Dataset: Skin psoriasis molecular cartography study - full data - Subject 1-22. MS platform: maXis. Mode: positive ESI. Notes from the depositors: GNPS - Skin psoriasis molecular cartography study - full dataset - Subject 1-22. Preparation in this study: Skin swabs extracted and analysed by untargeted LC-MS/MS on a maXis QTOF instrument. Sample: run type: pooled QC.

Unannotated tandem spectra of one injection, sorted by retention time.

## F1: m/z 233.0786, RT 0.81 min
233.0792 100
173.0937 20
111.0426 13
213.9839 13
217.1649 13
173.0734 13
105.0334 10
217.1120 10
215.0575 10
171.0958 9
123.0532 9
216.9957 9
183.9130 9
203.9371 8
193.9651 8
219.0779 7

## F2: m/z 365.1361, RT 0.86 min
365.1373 100
349.2508 29
157.1213 22
82.0743 9
99.0768 8
77.0615 8
101.0574 7
320.8691 7
175.1303 7
215.1611 7
259.1615 7
213.0846 6
295.0760 6
157.0135 6
345.1990 6
347.3221 6
117.0932 5
350.2647 5

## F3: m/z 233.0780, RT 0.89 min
233.0766 100
217.1085 13
125.0964 11
101.0576 9
223.1089 8
98.0864 8
133.0703 6
217.1535 5
159.1138 5
151.0728 5
131.9946 5
171.1067 5
215.0871 4
213.9513 4
186.0427 4
98.9883 4
217.0341 3
179.0010 3

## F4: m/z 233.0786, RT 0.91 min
233.0781 100
217.1042 15
173.0774 11
217.1432 8
117.0517 7
135.0005 7
205.1044 7
111.0419 6
186.9946 6
215.0599 5
113.0593 4
207.0160 4
199.0995 4

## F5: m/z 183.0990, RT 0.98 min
183.1005 100
165.0886 28
125.0644 22
166.0479 20
139.1112 18
155.1060 17
95.0581 16
159.9636 15
141.9652 14
148.9771 13
119.0848 12
160.1507 12
138.0953 11
167.1080 11
123.0799 10
155.1294 8
177.9760 5

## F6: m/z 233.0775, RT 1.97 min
233.0785 100
217.1085 11
217.1437 11
204.1004 4
117.0901 4
174.0513 4
209.0323 4
157.0870 3
135.9030 3
215.0988 3
139.0718 3
132.0067 3
187.0303 3
101.0589 3
197.1135 2
189.1252 2
223.0875 2
217.8318 1

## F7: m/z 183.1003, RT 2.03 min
183.0992 100
165.0927 14
141.9539 13
172.9676 9
119.0845 9
165.9630 8
125.0598 8
123.0431 8
121.0642 7
159.9902 7
165.1320 7
177.9721 7
153.0527 7
131.9755 7
159.9569 7
163.9647 6
113.9616 6
160.0632 6

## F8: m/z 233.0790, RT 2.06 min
233.0814 100
217.1074 17
139.1178 10
155.0747 9
215.0265 9
217.1412 9
189.1254 8
215.1323 8
169.0275 7
125.0337 6
169.0848 6
139.0736 5
101.0590 5
117.0908 4
181.0890 4

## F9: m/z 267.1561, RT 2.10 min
267.1586 100
191.1064 15
250.1559 12
251.1933 11
155.1060 7
131.0704 7
173.1194 7
99.0443 6
231.1368 6
175.1320 6
203.1820 6
127.1109 6
135.0842 6
221.0626 6
223.1682 6
210.0987 6
249.1370 5
208.1026 5

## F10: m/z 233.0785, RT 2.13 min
233.0791 100
217.1177 12
217.1419 10
155.0714 6
199.0576 4
123.0792 4
185.9229 2

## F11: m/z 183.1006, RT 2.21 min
183.0994 100
141.9604 19
165.0982 18
155.1064 18
155.0713 16
151.0499 14
167.1133 12
109.1507 12
165.1270 11
147.0856 11
101.0584 11
159.9758 11
125.0603 9
95.0487 9
123.0817 9
109.1142 8
166.0928 8
148.9657 7

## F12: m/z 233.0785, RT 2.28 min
233.0760 100
217.1076 11
217.1391 10
101.0606 6
173.0812 5
163.0446 4
135.0167 4
181.0465 3
97.1028 3
214.1453 3
161.0940 3
147.1564 3
215.1237 2
197.1035 2
175.0934 2

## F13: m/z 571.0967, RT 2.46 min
301.0737 100
293.0140 19
302.0757 14
279.0899 5
303.0668 4
226.0250 3
294.0157 3
319.0834 2
311.0218 2

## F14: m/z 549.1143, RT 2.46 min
279.0909 100
280.0937 15
204.0435 13
186.0322 4
281.0903 4
156.0105 3
213.1123 3

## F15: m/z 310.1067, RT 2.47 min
310.1070 100
238.0861 46
282.0775 18
210.0901 9
239.0873 9
182.0583 7
210.0528 7
308.0880 6
283.0805 5
293.0149 4
117.0922 4
120.0420 2
241.1061 2
242.1125 2
185.0089 2
125.0936 2
211.1731 2
282.1403 1

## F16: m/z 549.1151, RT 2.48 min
279.0914 100
280.0942 15
204.0438 12
281.0892 4
186.0318 4
156.0102 2
124.0865 2

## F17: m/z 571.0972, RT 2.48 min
301.0730 100
293.0131 20
302.0769 18
303.0706 5
279.0904 4
294.0167 2
311.0267 2

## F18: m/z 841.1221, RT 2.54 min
301.0728 100
293.0134 40
302.0743 14
571.0966 9
303.0719 6
295.0091 4
294.0244 3
311.0218 3
563.0348 3
572.1060 3
319.0811 3

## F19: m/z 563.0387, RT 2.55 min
293.0129 100
311.0220 14
294.0135 13
337.1054 11
365.1336 8
271.0289 7
295.0056 6
285.1345 5
223.1435 5
291.1617 5
296.0019 5
187.0450 5
563.0433 5
268.8927 4
270.0818 4
123.1169 4
179.0045 4
283.1457 4

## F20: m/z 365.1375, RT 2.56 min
365.1370 100
349.2566 30
117.0909 12
157.1237 10
344.9964 6
99.0783 5
163.0740 4
233.1692 4
175.1296 4
285.0917 4
318.0929 4
363.0226 3
214.9915 3
279.0932 3
363.2509 3
250.1738 3
265.1572 3
363.3561 3

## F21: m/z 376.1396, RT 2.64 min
198.0916 100
300.1249 86
376.1425 55
226.0858 40
301.1245 29
254.0820 16
227.0910 14
214.0877 14
199.1008 13
149.0585 11
105.0341 10
228.1023 10
333.1499 8
298.1168 8
332.1485 7
105.0674 7
233.0870 6
264.0693 6

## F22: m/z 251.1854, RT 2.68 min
117.0906 100
251.1866 60
235.1337 55
233.0788 48
175.1349 47
232.0289 41
235.1618 39
109.0589 37
133.0641 36
123.0839 35
193.0798 34
215.1152 34
198.0666 33
159.0999 32
230.0778 31
177.1159 28
188.0920 26
223.1380 26

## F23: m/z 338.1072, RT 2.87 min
338.1078 100
282.0768 57
183.0632 7
182.0561 7
254.0434 6
225.0519 6
155.0460 5
261.0343 4
312.0920 4
336.1893 4
319.2953 4
305.1898 3
331.2245 3
283.0784 3
86.0681 3
226.0468 3
185.0477 3
162.0897 3

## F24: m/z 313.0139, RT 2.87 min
149.0601 100
313.0157 62
184.0048 29
271.1533 17
105.0320 12
311.1199 10
120.0444 9
123.0824 7
276.2087 6
96.0431 6
138.0536 5
205.0842 5
285.0052 5
130.0370 5
257.1073 4
249.0582 4
283.0771 4
195.1104 4

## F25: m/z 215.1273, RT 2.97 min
215.1263 100
197.1143 28
168.0612 7
213.1785 7
193.0333 5
197.1541 5
135.1176 4
199.0968 3

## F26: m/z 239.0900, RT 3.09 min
239.0903 100
163.0808 17
125.0974 11
95.0879 10
137.1011 10
183.0984 10
181.1279 9
181.0838 8
223.1304 8
204.0516 8
221.0784 8
179.0632 7
85.1032 7
193.1039 7
179.1123 6
197.0770 3

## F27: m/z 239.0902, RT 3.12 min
239.0898 100
163.0765 31
105.0794 13
195.1307 13
99.0467 12
133.0849 10
221.1214 10
105.0306 10
163.1076 10
193.1407 8
75.0441 8
221.1930 7
221.1437 7
237.1663 6
187.0622 3

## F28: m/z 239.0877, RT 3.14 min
239.0896 100
163.0751 13
121.1057 12
221.1333 9
133.0857 9
91.0601 9
187.1469 9
113.0577 8
180.1101 7
141.0922 6
181.0810 6
198.0154 6
221.0040 5
164.0791 4
179.1799 4
221.8561 3

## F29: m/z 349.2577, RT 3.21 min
157.1209 100
349.2584 46
333.2010 28
333.2991 22
101.1157 19
200.1188 18
331.2188 18
157.1456 16
125.0216 16
158.1259 16
152.1000 15
328.9032 14
151.0996 14
173.0368 14
119.0882 13
347.6675 13
288.8857 13
305.0889 13

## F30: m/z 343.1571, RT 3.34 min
163.0746 100
105.0337 39
183.1014 24
341.1909 15
286.0903 14
189.0413 12
103.0732 11
268.9849 11
303.0823 10
307.2231 10
221.1209 10
310.1094 9
318.1010 9
284.1543 9
169.0478 9
198.0983 8
331.8834 7
208.1458 7

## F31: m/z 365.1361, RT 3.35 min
365.1354 100
349.2573 22
157.1258 11
99.0804 10
350.2652 6
215.1655 6
233.1699 5
363.0370 4
115.0745 4
349.2009 4
331.2120 4
117.0870 4
239.0939 3
243.1027 3
135.1025 3
175.1319 3
112.0517 3
209.1385 3

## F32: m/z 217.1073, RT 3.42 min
217.1037 100
183.1033 23
199.0954 21
174.0882 20
195.0486 16
215.0574 16
125.0936 16
118.0830 15
200.0464 13
141.0861 12
115.9832 12
173.0773 11
182.1287 11
190.9708 8
194.9630 7

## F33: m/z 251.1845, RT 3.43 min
117.0913 100
232.1017 19
195.0966 18
235.1506 17
154.0777 16
175.1365 16
123.0628 16
176.1435 15
133.0990 14
154.9610 14
194.0459 13
198.1087 13
217.1944 13
141.0940 13
104.1111 12
135.0774 12
235.1892 11
233.1149 11

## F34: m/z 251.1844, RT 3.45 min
117.0913 100
157.1061 57
193.1315 54
215.1342 47
197.0062 44
99.0797 40
133.1050 36
175.1891 36
159.1045 34
189.1280 31
161.0507 30
175.1444 30
233.0965 29
234.0701 29
217.0787 23
115.9556 21
234.1776 20
191.0679 16

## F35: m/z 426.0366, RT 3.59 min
426.0380 100
156.0118 73
329.0266 44
157.0130 18
117.0891 16
424.3233 13
108.0433 13
311.0190 13
265.1391 12
215.1622 11
92.0469 10
261.1005 10
183.0903 9
116.0318 9
407.3022 8
93.0580 7
99.0817 7
181.0783 7

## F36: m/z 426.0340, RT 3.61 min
426.0351 100
329.0246 80
156.0113 67
407.2999 48
157.1244 31
180.9944 19
157.0146 19
408.2970 19
311.0202 17
175.1375 15
376.2511 14
117.0983 13
259.0828 12
366.1390 12
129.1161 12
290.1308 11
199.0061 11
233.1132 11

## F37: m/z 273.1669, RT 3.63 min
273.1675 100
228.1391 4
123.1168 4
271.1509 4
255.1511 4
191.0962 4
127.0077 3
173.1450 3
212.1018 3
105.0299 3
253.9768 3
107.0742 3
156.0191 3
181.9663 3
256.2599 3
139.0749 3
254.1424 3
211.1324 3

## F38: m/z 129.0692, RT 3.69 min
129.0705 100
111.1151 3

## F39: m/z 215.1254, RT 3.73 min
215.1267 100
107.0437 14
157.0835 12
199.1033 9
105.0349 8
123.0784 8
197.1119 8
182.1281 7
181.1242 7
173.0803 6
171.1405 6
198.9556 6
113.0233 6
179.1066 5
139.0841 4
173.8981 3

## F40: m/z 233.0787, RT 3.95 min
233.0785 100
217.1054 14
173.0832 6
179.1082 5
113.0582 5
91.0555 5
203.1096 5
197.1184 4
101.0829 4
215.0633 4
101.0577 4
215.1305 4
209.0724 3
217.1376 3
218.1719 3
131.0473 3
216.1311 3
215.9510 3

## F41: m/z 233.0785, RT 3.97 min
233.0804 100
217.1053 14
101.0693 4
213.0739 3
148.0412 3
217.0709 3
215.0650 2
216.0527 2
177.0548 2
217.1456 2
231.1194 2
196.9419 2
98.0690 1
231.0909 1

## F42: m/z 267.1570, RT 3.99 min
267.1543 100
251.1861 19
265.1431 15
209.1161 13
249.1486 12
117.0954 9
203.0704 8
177.1282 6
209.0402 6
215.1719 5
231.1539 5
105.0450 5
135.0800 5
105.0321 5
118.0767 5
173.0937 5
99.1194 5
250.9891 5

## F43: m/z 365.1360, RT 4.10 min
365.1374 100
349.2563 19
157.1208 7
99.0823 7
363.1747 5
233.1774 4
313.9492 4
243.0966 4
324.1500 4
309.2482 4
173.1191 3
284.2839 3
363.2842 3
303.9673 3
143.0692 3
192.0565 3
298.1047 3
193.1305 3

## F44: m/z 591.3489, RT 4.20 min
278.1909 100
279.1931 18
233.1326 10
191.0854 3
234.1345 2

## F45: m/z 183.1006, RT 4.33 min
183.0994 100
165.0901 23
159.9673 22
90.9483 17
166.0951 16
123.0800 15
97.9922 13
109.1081 13
159.9920 12
123.0449 11
125.0608 11
177.9799 11
155.1060 10
155.0705 9
154.0644 9

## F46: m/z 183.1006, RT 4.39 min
183.0976 100
141.9608 21
167.1065 19
137.0920 17
127.0759 16
125.0542 16
159.9699 15
109.1027 15
109.0653 15
84.0879 14
177.9777 14
156.1354 13
160.9691 13
108.0932 12
164.0090 12
165.0889 12
152.9409 12
147.0796 12

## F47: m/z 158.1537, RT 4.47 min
158.1556 100
90.9779 11
131.0876 8
123.1242 6
141.0564 5
140.0703 4
112.1270 4
129.0668 4
113.9678 4
97.0607 2

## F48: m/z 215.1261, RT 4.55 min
215.1264 100
181.0136 10
151.0728 9
81.0754 7
111.0846 6
123.0771 6
155.0718 6

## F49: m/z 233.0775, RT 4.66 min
233.0764 100
217.1100 16
199.1324 11
149.0648 8
185.9588 8
151.1142 6
156.0101 6
215.1618 5
217.1415 5
154.9952 5
101.0624 5
217.0739 5
191.0999 4
193.0419 3

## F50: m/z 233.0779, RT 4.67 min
233.0780 100
217.1044 5
215.1732 5
123.0821 5
101.0642 4
105.0331 4
218.1141 4
155.0674 3
209.0863 3
171.0760 3
216.9768 3
174.1129 2
203.1043 2
173.1306 2

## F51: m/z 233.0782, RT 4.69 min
233.0784 100
217.1075 18
217.1454 13
101.0591 8
215.1367 8
217.2138 6
187.0966 5
197.1522 5
152.1531 4
213.9700 4
137.0682 4
157.0795 4
173.0767 3
99.0802 3
191.0309 3
209.0435 3
198.1148 2
197.1158 2

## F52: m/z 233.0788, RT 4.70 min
233.0786 100
217.1083 11
175.0773 5
123.0786 4
113.0610 4
173.0812 3
191.0180 3
217.1409 3
173.0110 3
216.1284 2
101.0599 2
114.9835 2

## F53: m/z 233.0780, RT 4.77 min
233.0800 100
186.1457 9
151.0739 8
189.1194 8
217.1060 7
99.0810 7
229.0667 6
139.0766 5
205.1016 3

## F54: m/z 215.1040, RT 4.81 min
215.1077 100
123.0800 5
199.1297 4
101.0589 3

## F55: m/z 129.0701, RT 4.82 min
129.0707 100
97.0628 3

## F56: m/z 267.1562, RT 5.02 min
267.1569 100
249.1436 11
184.1099 7
245.0077 7
251.1828 7
117.0885 7
145.1091 7
169.0440 7
175.1424 7
209.0807 6
179.1484 6
191.1230 6
111.0781 6
111.0449 5
172.8868 5
189.0909 4
203.1435 4
205.1194 4

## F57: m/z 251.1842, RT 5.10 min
117.0906 100
251.1814 60
195.1031 45
175.1690 30
115.0719 27
205.1040 26
233.1037 23
211.0259 23
115.1130 23
175.1072 22
234.0241 22
101.0588 22
177.1151 22
163.0740 21
158.1250 21
234.9880 20
235.1526 19
235.1710 17

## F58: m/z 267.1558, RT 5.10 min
267.1566 100
249.1837 9
223.2051 7
195.0460 6
197.9478 6
215.1785 6
239.0707 5
175.1289 5
191.1139 5
255.1051 5
223.1335 4
167.1080 4
250.0438 4
173.1232 4
231.1652 4
220.9009 4
107.0819 3
107.9639 3

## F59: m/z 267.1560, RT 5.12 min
267.1574 100
251.1885 30
117.0896 14
249.1717 12
265.1496 9
249.1510 8
191.1186 7
219.2186 7
202.0779 7
250.1791 7
233.1901 6
80.9499 6
222.1821 6
250.9342 6
223.2060 6
261.1002 6
250.1521 6
192.0139 5

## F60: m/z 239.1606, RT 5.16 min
239.1622 100
163.0752 8
156.0587 6
193.1259 6
177.1254 6
211.1817 6
212.1038 6
163.1287 5
183.1027 5
220.1039 5
149.0585 5
117.0914 4
217.0757 4
197.0067 4
161.1014 4
194.9686 4
222.1489 3

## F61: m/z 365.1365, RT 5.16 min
365.1346 100
268.0971 58
349.2578 34
286.1035 32
343.1182 32
328.1002 22
342.1185 21
157.1223 21
280.0625 20
269.1054 19
184.1114 17
363.1576 17
324.0497 17
334.0902 16
241.0719 14
335.1004 13
212.1109 13
258.0804 13

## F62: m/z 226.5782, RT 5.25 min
215.0685 100
214.0489 23
184.1174 20
200.0322 16
206.0665 15
224.0755 15
210.8358 11
152.1161 11
215.2000 9
195.0496 8
209.1491 8
85.1027 8
181.0404 8
204.0647 8
90.9755 8
215.1312 7
211.0961 7
113.9616 7

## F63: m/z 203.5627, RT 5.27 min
190.0465 100
172.0812 75
188.8216 72
103.0740 71
157.1252 69
185.0453 53
127.0742 46
185.1174 45
162.0035 37
169.0924 26

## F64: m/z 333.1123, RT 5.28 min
149.0605 100
331.2090 96
268.0970 61
286.1095 25
316.0838 25
150.0634 22
298.0731 21
328.1038 18
308.0882 16
319.0944 16
276.0903 13
280.0685 11
269.1025 11
258.0800 9
317.0844 9
212.1066 8
184.1127 7
313.2022 7

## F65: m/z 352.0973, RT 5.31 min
336.1206 100
352.0952 60
342.1157 25
268.0964 14
286.1027 7
293.3373 6
151.0940 6
313.2063 6
337.1317 6
319.0991 5
173.1534 5
314.0826 5
337.0984 5
207.0999 4
316.0902 4
265.1425 4
276.0865 4
350.2414 4

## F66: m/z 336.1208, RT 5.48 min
336.1211 100
308.0926 2
157.1232 1
319.2894 1
307.1447 1
137.0933 1
291.2284 1
151.1002 1
278.1412 1
247.0954 1
132.9859 1
317.0080 1
215.0616 1
278.8598 1

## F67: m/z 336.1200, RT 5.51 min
336.1190 100
308.0968 2
293.0255 1
319.3042 1
193.0798 1
238.1750 1
299.2563 1
151.0720 1
191.0114 1
118.9628 1
301.1740 1
320.3044 1
321.2214 1
224.9144 1
277.0455 1
319.0213 1
263.1521 1
149.1010 1

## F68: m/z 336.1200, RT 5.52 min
336.1199 100
308.0849 3
275.1826 2
149.0616 2
221.1473 2
109.0637 1
229.0788 1
334.2112 1
247.0490 1
294.9704 1
203.1320 1
334.1680 1
203.0619 1
299.0051 1
157.1207 1
197.0529 1
241.0976 1
277.1768 1

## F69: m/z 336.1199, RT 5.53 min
336.1216 100
308.0877 2
151.0951 2
149.0577 2
101.0574 2
319.2765 1
99.0823 1
267.1577 1
209.0728 1
212.0179 1
258.2280 1
277.9682 1
107.9667 1
225.9250 1
164.9293 1
320.1197 1
255.2120 1
334.2090 1

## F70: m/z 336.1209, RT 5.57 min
336.1201 100
308.0899 2
318.1681 2
319.2741 2
133.0854 2
201.1223 1
203.1272 1
113.0822 1
88.0460 1
207.1386 1
286.8873 1
253.1946 1
150.0635 1
319.1873 1
334.0779 1
163.0722 1
305.1158 1
297.9771 1

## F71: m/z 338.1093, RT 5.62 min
338.1084 100
336.1192 51
87.0498 5
117.0904 5
276.9890 4
291.2173 3
113.0929 3
163.0052 3
303.1606 3
249.1026 3
279.0525 2
336.1824 2
101.0586 2

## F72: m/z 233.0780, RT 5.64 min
233.0764 100
157.0954 9
217.1298 9
176.0445 7
203.1291 4
207.0962 4
197.1178 4
186.9940 3

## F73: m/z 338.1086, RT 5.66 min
338.1093 100
336.1199 85
336.1777 11
93.0720 8
278.1107 7
194.1018 7
302.0797 6
131.0731 6
214.1119 6
256.0059 6
320.2730 5
278.8982 5
170.1210 5
216.1659 5
319.2823 5
319.2100 5
197.1172 4
193.1544 4

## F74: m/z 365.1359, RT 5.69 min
365.1344 100
349.2568 16
175.1348 4
157.1237 4
215.1614 4
263.1223 3
350.2680 3
117.0920 3
177.0515 3
232.1046 3
363.1725 2
137.0713 2
233.1739 2
269.0399 2
363.2634 2
285.1389 2
210.0806 2
330.0518 2
